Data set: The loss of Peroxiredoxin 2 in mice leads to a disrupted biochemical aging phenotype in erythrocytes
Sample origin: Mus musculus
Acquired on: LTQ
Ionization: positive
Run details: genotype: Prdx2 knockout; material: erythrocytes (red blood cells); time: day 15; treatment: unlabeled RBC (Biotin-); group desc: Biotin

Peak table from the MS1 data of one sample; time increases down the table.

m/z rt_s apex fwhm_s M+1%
562.1 244 1.6e4 4 -
474.7 244 1.5e4 2 -
805.3 244 1.2e4 6 -
312.2 245 8.0e4 2 -
411.7 245 5.5e4 5 -
313.1 245 3.2e4 2 -
332.0 245 1.1e4 1 -
321.3 245 1.1e4 9 -
478.2 245 4.8e4 2 14
479.1 245 2.8e4 2 14
329.2 245 2.7e4 4 -
410.1 245 2.5e4 9 -
408.9 245 1.7e4 8 -
277.1 245 1.4e4 13 -
327.1 245 1.3e4 10 -
577.2 246 2.2e4 3 -
578.0 246 1.6e4 2 -
499.2 246 1.2e4 2 43
242.1 246 3.0e4 2 -
584.4 246 1.9e4 2 -
585.0 246 1.1e4 2 -
476.2 246 1.6e4 3 -
810.8 247 3.6e4 8 -
412.7 247 2.0e4 10 -
355.3 247 1.2e4 2 -
356.1 248 4.6e4 2 29
599.5 248 2.7e4 2 22
328.2 248 1.3e4 4 -
338.0 248 1.1e4 5 -
270.1 249 3.0e4 2 -
287.1 249 2.0e4 7 -
414.2 249 1.4e4 2 -
375.3 249 1.4e4 4 -
148.3 249 3.2e4 63 -
364.0 249 1.5e4 2 35
411.9 250 5.8e4 6 -
628.4 250 1.5e4 2 35
368.3 250 1.3e4 3 -
363.1 250 1.1e4 3 -
342.1 250 2.2e4 2 -
